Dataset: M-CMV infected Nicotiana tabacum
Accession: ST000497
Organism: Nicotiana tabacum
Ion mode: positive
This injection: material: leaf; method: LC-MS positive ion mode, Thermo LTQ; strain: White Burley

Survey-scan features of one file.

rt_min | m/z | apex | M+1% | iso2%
4.22 | 822.5 | 1.2e4 | - | -
4.22 | 432.5 | 1.1e4 | - | -
4.23 | 217.1 | 6.1e4 | - | -
4.23 | 240.2 | 1.6e4 | - | -
4.23 | 361.4 | 1.5e4 | - | -
4.24 | 250.1 | 6.1e4 | 22 | -
4.24 | 255.3 | 2.9e4 | - | -
4.24 | 523.4 | 1.9e4 | - | -
4.24 | 522.4 | 1.6e4 | - | -
4.24 | 460.2 | 1.6e4 | - | -
4.24 | 356.3 | 1.5e4 | - | -
4.24 | 521.2 | 1.3e4 | - | -
4.24 | 459.2 | 1.2e4 | - | -
4.24 | 390.3 | 4.7e4 | - | -
4.24 | 806.6 | 4.2e4 | - | -
4.24 | 187.1 | 3.8e4 | - | -
4.24 | 101.1 | 1.7e4 | - | -
4.24 | 463.4 | 1.3e4 | - | -
4.24 | 389.3 | 1.3e4 | - | -
4.25 | 309.2 | 4.3e4 | - | -
4.25 | 291.2 | 1.7e4 | 31 | -
4.25 | 821.2 | 1.6e4 | - | -
4.25 | 859.5 | 1.4e4 | 57 | -
4.25 | 838.3 | 1.2e4 | - | -
4.25 | 763.3 | 1.1e4 | - | -
4.26 | 260.2 | 2.0e4 | - | -
4.27 | 549.2 | 4.9e4 | 52 | 17
4.27 | 238.2 | 2.5e4 | - | -
4.27 | 129.1 | 2.2e4 | - | -
4.27 | 554.4 | 2.1e4 | - | -
4.27 | 362.3 | 1.8e4 | - | -
4.27 | 367.4 | 1.5e4 | - | -
4.27 | 484.4 | 1.4e4 | - | -
4.27 | 548.7 | 1.1e4 | - | -
4.27 | 839.2 | 1.1e4 | - | -
4.27 | 97.8 | 5.2e4 | - | -
4.27 | 237.2 | 2.1e4 | - | -
4.27 | 489.5 | 1.7e4 | - | -
4.27 | 406.4 | 1.6e4 | - | -
4.27 | 411.4 | 1.3e4 | - | -
4.28 | 519.3 | 1.2e4 | - | -
4.28 | 459.6 | 1.1e4 | - | -
4.28 | 492.3 | 1.1e4 | - | -
4.28 | 346.3 | 1.1e4 | - | -
4.29 | 433.4 | 3.7e4 | 25 | 15
4.29 | 976.6 | 2.1e4 | - | -
4.29 | 640.2 | 2.0e4 | 37 | -
4.29 | 464.3 | 1.6e4 | - | -
4.29 | 953.6 | 1.3e4 | - | -
4.29 | 610.4 | 1.1e4 | - | -
4.29 | 677.7 | 1.1e4 | - | -
4.29 | 518.4 | 1.0e4 | - | -
4.29 | 807.4 | 4.1e4 | 60 | 19
4.29 | 268.1 | 3.3e4 | - | -
4.29 | 223.2 | 1.7e4 | - | -
4.29 | 829.5 | 1.7e4 | 73 | -
4.29 | 645.5 | 1.5e4 | 49 | -
4.29 | 836.5 | 1.3e4 | - | -
4.30 | 669.6 | 6.1e4 | 31 | -
4.30 | 664.2 | 6.0e4 | 35 | -
4.30 | 742.0 | 1.2e4 | - | -
4.32 | 323.3 | 6.3e4 | 28 | -
4.32 | 344.4 | 3.5e4 | 36 | -
4.32 | 283.3 | 1.4e4 | - | -
4.33 | 405.3 | 3.2e4 | - | -
4.33 | 390.3 | 2.6e4 | - | -
4.33 | 406.3 | 2.4e4 | - | -
4.33 | 525.5 | 1.9e4 | - | -
4.33 | 520.1 | 1.8e4 | - | -
4.33 | 821.1 | 1.4e4 | - | -
4.33 | 986.5 | 1.1e4 | - | -
4.33 | 495.5 | 1.1e4 | - | -
4.33 | 466.3 | 1.1e4 | - | -
4.33 | 427.4 | 1.1e4 | - | -
4.33 | 386.2 | 1.0e4 | - | -
4.33 | 334.4 | 2.3e4 | 30 | -
4.33 | 300.4 | 1.5e4 | - | -
4.33 | 701.6 | 1.0e4 | 40 | -
4.34 | 667.6 | 1.8e4 | 39 | -
4.34 | 265.3 | 1.4e4 | - | -
4.34 | 243.1 | 1.1e4 | - | -
4.35 | 493.5 | 4.1e4 | 30 | -
4.35 | 381.3 | 3.3e4 | - | -
4.35 | 179.3 | 2.0e4 | - | -
4.35 | 385.3 | 1.5e4 | - | -
4.35 | 487.5 | 1.3e4 | - | -
4.35 | 342.3 | 1.1e4 | - | -
4.35 | 578.8 | 2.0e4 | 37 | -
4.35 | 86.3 | 1.9e4 | - | -
4.35 | 178.2 | 1.3e4 | - | -
4.35 | 378.4 | 1.3e4 | - | -
4.35 | 317.6 | 1.3e4 | - | -
4.35 | 330.3 | 1.2e4 | - | -
4.35 | 332.4 | 1.2e4 | - | -
4.36 | 352.1 | 4.4e4 | 29 | -
4.36 | 331.3 | 2.0e4 | - | -
4.36 | 694.3 | 1.5e4 | - | -
4.37 | 805.4 | 5.0e4 | - | -
4.37 | 699.6 | 1.5e4 | 53 | -
4.38 | 752.1 | 2.5e4 | - | -
